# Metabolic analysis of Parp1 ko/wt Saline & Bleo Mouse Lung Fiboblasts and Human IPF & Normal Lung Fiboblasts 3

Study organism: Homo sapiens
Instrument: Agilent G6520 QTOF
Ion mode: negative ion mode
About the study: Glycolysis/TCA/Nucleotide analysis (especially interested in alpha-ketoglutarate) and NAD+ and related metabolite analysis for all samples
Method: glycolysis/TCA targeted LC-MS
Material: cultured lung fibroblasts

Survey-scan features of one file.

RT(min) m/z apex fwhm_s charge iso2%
18.65 229.012 1.6e3 28 - -
18.65 152.939 1.0e3 26 - -
18.67 134.932 8.0e2 27 - -
18.68 173.006 3.2e3 54 - -
18.68 114.927 7.7e2 10 - -
18.68 121.032 7.5e2 12 - -
18.70 248.972 3.1e3 139 - -
18.70 325.019 7.1e2 24 - -
18.71 121.031 7.4e2 89 - -
18.73 230.913 1.4e3 74 - -
18.73 327.020 7.3e2 17 - -
18.75 232.919 1.6e3 30 - -
18.75 285.099 1.1e3 99 - -
18.77 208.935 1.1e3 46 - -
18.77 142.999 9.5e2 25 - -
18.78 270.935 1.1e3 18 - -
18.80 649.096 7.9e2 10 - -
18.80 248.880 7.7e2 5 - -
18.81 343.070 2.4e3 16 - -
18.81 459.932 1.1e3 18 - -
18.81 289.066 1.1e3 8 - -
18.81 261.056 8.3e2 6 - -
18.83 343.073 2.0e3 8 - -
18.83 370.024 1.1e3 13 - -
18.83 494.903 1.0e3 18 - -
18.83 755.990 8.3e2 7 - -
18.85 406.987 1.9e3 16 - -
18.85 496.891 1.3e3 19 - -
18.85 466.998 9.8e2 17 - -
18.85 594.851 7.5e2 17 - -
18.85 385.167 7.2e2 4 - -
18.86 404.996 2.5e3 17 - -
18.86 717.066 1.6e3 11 - -
18.86 1081.080 1.1e3 11 1 -
18.86 281.247 9.4e2 28 - -
18.86 480.910 8.1e2 21 - -
18.88 755.023 1.7e3 10 - -
18.88 390.963 1.6e3 4 - -
18.88 176.983 1.6e3 135 - -
18.88 808.964 1.4e3 12 - -
18.88 520.923 1.1e3 18 - -
18.88 1119.047 9.9e2 9 1 -
18.88 756.003 9.3e2 6 1 -
18.90 770.996 3.0e3 12 1 25
18.90 808.959 2.0e3 13 1 28
18.90 532.858 1.6e3 20 - -
18.90 844.925 1.4e3 11 1 76
18.90 828.957 1.1e3 11 1 66
18.90 1119.035 1.1e3 9 1 -
18.90 792.983 1.1e3 11 - -
18.90 267.072 1.1e3 14 - -
18.90 968.000 1.1e3 85 - -
18.90 556.889 8.3e2 18 - -
18.90 868.953 7.2e2 15 - -
18.91 135.030 2.5e3 14 - -
18.91 534.853 1.8e3 18 - -
18.91 421.975 1.1e3 15 - -
18.91 884.885 7.2e2 13 - -
18.91 536.847 7.2e2 21 - -
18.93 445.011 1.7e3 20 - -
18.93 605.996 1.7e3 470 - -
18.93 882.883 7.7e2 10 - -
18.93 1156.990 7.7e2 10 - -
18.93 920.858 7.2e2 11 - -
18.93 608.782 7.2e2 13 - -
18.95 516.885 1.3e3 18 - -
18.95 273.033 9.9e2 12 - -
18.95 578.888 7.3e2 17 - -
18.95 498.889 7.2e2 10 - -
18.96 459.926 9.0e2 9 - -
18.98 983.999 9.5e2 7 - -
19.00 959.997 3.2e3 12 - -
19.00 896.016 2.0e3 5 - -
19.00 807.990 2.0e3 78 - -
19.00 116.969 1.6e3 38 - -
19.00 1176.235 1.3e3 20 1 -
19.00 261.056 1.2e3 17 - -
19.00 785.980 9.5e2 6 - -
19.00 843.383 8.6e2 14 2 -
19.00 1005.963 7.7e2 39 - -
19.01 256.238 1.5e3 12 - -
19.01 158.988 7.9e2 60 - -
19.03 249.035 1.7e3 23 - -
19.03 248.881 1.2e3 19 - -
19.03 275.016 9.4e2 14 - -
19.03 284.262 9.1e2 16 - -
19.03 325.018 7.4e2 17 - -
19.05 487.281 9.2e2 52 - -
19.08 230.911 1.1e3 10 - -
19.08 856.980 8.3e2 56 - -
19.08 194.946 7.7e2 16 - -
19.11 192.901 1.2e3 55 - -
19.13 487.284 9.5e2 17 - -
19.13 176.042 9.3e2 23 - -
19.15 168.914 1.5e3 16 - -
19.15 208.932 1.1e3 25 - -
19.15 259.025 8.7e2 10 - -
19.15 274.049 7.7e2 10 - -
19.16 116.971 1.5e3 11 - -
19.18 780.025 1.7e3 49 - -
19.18 236.858 8.5e2 9 - -
19.18 248.877 7.9e2 12 - -
19.20 271.999 2.9e3 14 - -
19.20 1031.014 1.4e3 204 - -
19.20 959.980 1.3e3 11 - -
19.20 983.999 9.7e2 10 - -
19.20 285.100 9.2e2 50 - -
19.21 114.979 7.8e2 35 - -
19.23 241.215 1.1e3 8 - -
19.25 116.025 2.5e3 14 - -
19.25 87.008 1.7e3 12 - -
19.25 662.153 1.6e3 11 1 -
19.25 286.929 1.5e3 15 - -
19.25 309.954 1.3e3 17 - -
19.25 742.067 1.0e3 15 1 -
19.26 134.896 1.0e3 9 - -
19.26 294.991 9.8e2 10 - -
19.26 234.997 9.7e2 12 - -
19.26 376.839 8.9e2 11 - -
19.26 344.031 8.0e2 38 - -
19.28 227.200 1.1e3 47 - -
19.28 378.837 9.1e2 12 - -
19.30 420.998 1.3e3 12 - -
19.30 147.029 1.1e3 13 - -
19.30 115.075 9.3e2 128 - -
19.30 785.970 7.7e2 12 - -
19.30 496.912 7.2e2 8 - -
19.31 256.235 1.7e3 125 - -
19.31 326.950 8.4e2 7 - -
19.33 213.001 1.5e3 12 - -
19.33 304.902 1.4e3 5 - -
19.33 340.861 1.1e3 10 - -
19.33 234.994 9.3e2 13 - -
19.33 346.052 7.4e2 10 - -
19.33 134.938 7.2e2 10 - -
19.35 154.992 1.0e3 8 - -
19.35 250.966 8.7e2 10 - -
19.36 171.103 8.4e2 45 - -
19.36 176.042 7.3e2 15 - -
19.38 616.980 2.5e3 12 1 -
19.38 85.029 2.0e3 15 - -
19.38 740.186 1.9e3 12 1 -
19.38 816.098 9.5e2 10 - -
19.40 778.141 1.4e3 11 1 31
19.41 654.936 1.5e3 12 1 28
19.41 402.993 1.4e3 10 - -
19.41 369.589 1.4e3 14 2 -
19.43 984.007 1.0e3 12 - -
19.43 121.028 7.6e2 17 - -
19.43 344.799 7.2e2 5 - -
19.45 94.980 1.8e3 192 - -
19.45 330.900 7.8e2 51 - -
19.46 132.938 2.7e3 272 - -
19.46 270.935 1.2e3 8 - -
19.48 152.937 9.3e2 10 - -
19.48 270.865 8.7e2 8 - -
19.51 210.916 2.0e3 39 - -
19.51 259.020 9.3e2 47 - -
19.51 134.939 8.3e2 8 - -
19.51 487.284 7.4e2 10 - -
19.53 261.058 1.1e3 17 - -
19.53 581.957 1.0e3 13 - -
19.53 939.996 7.5e2 14 - -
19.55 190.896 7.6e2 39 - -
19.56 304.778 9.0e2 38 - -
19.56 171.133 7.6e2 12 - -
19.58 230.913 1.3e3 60 - -
19.58 284.844 9.7e2 29 - -
19.58 176.045 9.1e2 53 - -
19.58 384.995 7.7e2 7 - -
19.60 248.879 1.4e3 27 - -
19.60 116.967 1.2e3 8 - -
19.60 651.099 8.7e2 14 - -
19.60 194.948 7.4e2 12 - -
19.61 92.928 9.8e2 69 - -
19.63 229.007 1.4e3 12 - -
19.63 325.034 9.4e2 6 - -
19.63 286.906 9.0e2 11 - -
19.65 651.091 9.7e2 10 - -
19.65 170.908 9.3e2 42 - -
19.65 487.288 7.5e2 8 - -
19.68 116.972 1.3e3 8 - -
19.68 286.840 9.1e2 48 - -
19.68 142.998 8.1e2 27 - -
19.70 143.105 1.1e3 29 - -
19.70 208.932 9.7e2 22 - -
19.71 281.247 1.0e3 86 - -
19.71 581.951 8.5e2 11 - -
19.73 170.905 1.0e3 7 - -
19.73 284.847 9.7e2 21 - -
19.75 108.901 1.6e3 84 - -
19.76 1007.997 7.8e2 30 - -
19.78 188.902 1.3e3 126 - -
19.78 206.867 1.0e3 44 - -
19.78 229.011 1.0e3 10 - -
19.78 959.976 9.4e2 10 - -
19.78 227.201 8.0e2 22 - -
19.80 220.886 9.2e2 52 - -
19.81 210.914 1.8e3 13 - -
19.81 134.936 8.0e2 10 - -
19.83 286.907 7.5e2 6 - -
19.86 112.895 9.7e2 47 - -
19.86 248.044 8.0e2 13 - -
19.88 170.908 1.0e3 17 - -
19.90 152.938 1.1e3 48 - -
19.91 310.795 8.4e2 30 - -
19.93 325.020 8.7e2 14 - -
19.96 249.035 2.0e3 71 - -
19.96 487.284 9.2e2 101 - -
19.98 236.861 1.3e3 96 - -
19.98 346.054 1.0e3 19 - -
19.98 984.007 1.0e3 25 - -
19.98 539.908 8.8e2 13 - -
19.98 1005.971 7.5e2 36 - -
20.00 232.922 2.6e3 40 - -
20.00 441.038 2.3e3 12 - -
20.00 448.001 1.0e3 12 - -
20.00 499.951 9.5e2 13 - -
20.00 539.901 8.9e2 9 - -
20.00 248.042 8.7e2 52 - -
20.00 194.944 8.5e2 15 - -
20.00 402.990 8.0e2 14 - -
20.01 537.908 1.8e3 12 - -
20.01 501.939 1.1e3 15 - -
20.05 347.042 1.3e3 10 - -
20.08 134.937 8.5e2 21 - -
20.10 270.871 8.9e2 22 - -
20.10 259.019 8.5e2 16 - -
20.11 261.057 1.3e3 25 - -
20.13 246.891 1.7e3 12 - -
20.13 304.778 7.1e2 26 - -
20.15 1176.234 1.5e3 11 - -
20.15 983.999 1.1e3 13 - -
20.15 305.029 8.1e2 10 - -
20.20 347.043 1.1e3 12 - -
20.21 176.043 9.5e2 6 - -
20.23 192.956 2.9e3 224 - -
20.23 116.969 1.4e3 39 - -
20.23 171.136 8.6e2 26 - -
20.23 856.980 7.6e2 142 - -
20.26 210.917 2.2e3 95 - -
20.28 284.846 9.9e2 14 - -
20.28 344.803 7.7e2 16 - -
20.30 270.876 1.1e3 9 - -
20.31 194.943 8.7e2 12 - -
20.31 191.021 8.7e2 7 - -
20.31 292.891 8.5e2 8 - -
20.33 193.056 7.8e2 9 - -
20.35 305.024 7.3e2 11 - -
20.36 284.842 1.1e3 5 - -
20.36 285.099 8.7e2 50 - -
20.38 230.912 1.3e3 34 - -
20.38 155.945 8.1e2 49 - -
20.38 134.892 7.8e2 11 - -
20.40 286.910 1.3e3 52 - -
20.40 220.886 7.2e2 12 - -
20.43 306.076 1.9e3 19 - -
20.43 168.912 1.9e3 208 - -
20.43 157.124 1.4e3 8 - -
20.43 235.179 8.0e2 5 - -
20.45 261.057 1.1e3 18 - -
20.45 274.050 8.0e2 25 - -
20.46 170.907 1.1e3 43 - -
20.46 156.943 7.5e2 21 - -
20.46 190.897 7.4e2 8 - -
20.48 256.237 1.3e3 8 - -
20.51 558.062 9.3e2 124 - -
20.51 229.009 8.9e2 11 - -
20.53 261.054 1.0e3 9 - -
20.53 360.967 7.5e2 13 - -
20.55 116.967 1.5e3 8 - -
20.55 450.875 9.7e2 8 - -
20.55 259.021 8.9e2 17 - -
20.55 304.776 7.4e2 28 - -
20.56 230.529 2.1e3 12 - -
20.56 344.802 7.6e2 5 - -
20.58 230.911 1.1e3 10 - -
20.58 134.895 7.2e2 11 - -
20.60 462.065 3.0e3 13 1 -
20.60 270.932 1.5e3 72 - -
20.60 171.136 9.7e2 11 - -
20.60 194.945 8.3e2 15 - -
20.60 982.279 8.3e2 15 - -
20.61 500.020 2.2e3 15 1 -
20.63 193.052 9.2e2 65 - -
20.63 347.040 7.6e2 17 - -
20.65 134.933 8.6e2 10 - -
20.65 346.057 7.3e2 12 - -
20.66 173.001 2.9e3 6 - -
20.68 157.121 1.6e3 23 - -
20.70 174.953 1.7e3 69 - -
20.70 959.980 1.4e3 32 - -
20.71 256.238 1.2e3 11 - -
20.73 192.902 1.7e3 111 - -
20.73 281.248 8.3e2 15 - -
20.73 310.793 7.2e2 21 - -
20.80 270.934 1.8e3 13 - -
20.80 984.007 1.2e3 28 - -
20.80 229.010 8.1e2 33 - -
20.81 270.877 1.3e3 32 - -
20.81 332.529 1.3e3 10 - -
20.83 176.044 9.5e2 7 - -
20.83 704.014 9.1e2 9 - -
20.85 666.059 1.4e3 13 1 -
20.85 230.913 1.1e3 21 - -
20.86 332.524 1.1e3 10 - -
20.86 344.807 7.8e2 11 - -
20.88 270.872 8.9e2 9 - -
20.88 248.045 7.3e2 13 - -
20.93 110.898 1.3e3 81 - -
20.93 284.267 8.3e2 88 - -
20.93 227.201 7.7e2 11 - -
20.95 284.845 1.4e3 107 - -
20.95 330.899 8.2e2 7 - -
20.96 236.858 9.8e2 9 - -
20.98 959.993 1.5e3 7 - -
20.98 171.101 9.7e2 61 - -
20.98 156.942 7.1e2 33 - -
21.00 194.941 7.1e2 7 - -
21.01 108.901 1.3e3 66 - -
21.01 206.868 1.1e3 62 - -
21.01 364.886 7.4e2 20 - -
21.03 128.035 9.5e2 18 - -
21.05 256.235 1.2e3 204 - -
21.05 983.994 1.0e3 7 - -
21.06 116.969 1.3e3 102 - -
21.06 959.981 1.2e3 11 - -
21.06 170.907 1.0e3 86 - -
21.06 259.021 8.0e2 11 - -
21.08 171.136 9.3e2 52 - -
21.08 191.021 8.5e2 10 - -
21.10 330.898 8.1e2 13 - -
21.11 984.004 9.4e2 9 - -
21.11 766.105 8.9e2 21 - -
21.11 804.057 7.6e2 14 - -
21.13 193.052 7.4e2 13 - -
21.15 306.077 1.3e3 11 - -
21.16 114.925 1.4e3 89 - -
21.16 285.099 1.2e3 52 - -
21.18 382.549 1.8e3 18 - -
21.20 306.853 7.7e2 44 - -
21.21 270.933 1.6e3 60 - -
21.21 143.105 8.4e2 25 - -
21.23 426.021 1.9e3 13 - -
21.23 230.853 7.5e2 18 - -
21.25 330.905 9.3e2 22 - -
21.25 143.108 7.1e2 10 - -
21.26 246.889 2.3e3 283 - -
21.26 241.215 1.2e3 20 - -
21.31 327.013 7.6e2 18 - -
21.31 220.887 7.2e2 11 - -
21.36 288.910 9.4e2 5 - -
21.38 233.923 9.4e2 33 - -
21.40 281.247 9.8e2 22 - -
21.41 152.938 1.1e3 85 - -
21.41 984.005 9.2e2 5 - -
21.41 191.017 7.5e2 9 - -
21.45 92.928 8.2e2 47 - -
21.45 229.011 7.2e2 15 - -
21.46 274.051 8.2e2 14 - -
21.48 1005.969 8.2e2 63 - -
21.48 339.020 7.8e2 21 - -
21.50 230.913 1.3e3 58 - -
21.50 270.877 1.2e3 27 - -
21.55 241.219 9.5e2 6 - -
21.55 92.929 7.8e2 9 - -
21.58 249.036 3.0e3 301 - -
21.58 210.920 2.2e3 39 - -
21.61 288.906 1.5e3 13 - -
21.61 248.882 1.4e3 37 - -
21.63 983.998 1.3e3 11 - -
21.63 693.969 7.3e2 7 - -
21.63 310.897 7.3e2 23 - -
21.66 325.018 1.5e3 85 - -
21.68 210.922 2.4e3 10 - -
21.68 227.201 8.6e2 31 - -
21.70 306.853 1.1e3 121 - -
21.70 234.921 1.0e3 18 - -
21.71 554.058 1.2e3 14 2 -
21.71 171.138 7.5e2 7 - -
21.73 270.931 1.6e3 49 - -
21.73 248.880 1.2e3 16 - -
21.73 984.013 1.0e3 13 - -
21.73 176.044 9.6e2 19 - -
21.73 114.925 9.4e2 88 - -
21.75 152.938 1.0e3 88 - -
21.76 535.082 2.2e3 15 2 -
21.76 322.817 7.5e2 13 - -
21.76 110.897 7.1e2 12 - -
21.76 190.898 7.1e2 28 - -
21.78 330.906 9.0e2 21 - -
21.78 193.056 8.2e2 10 - -
21.85 487.282 7.3e2 63 - -
21.85 292.896 7.3e2 11 - -
21.86 310.902 7.5e2 8 - -
21.88 150.944 7.7e2 40 - -
21.91 193.052 8.4e2 26 - -
21.93 288.907 1.5e3 80 - -
21.95 248.883 1.3e3 17 - -
21.95 292.891 9.9e2 88 - -
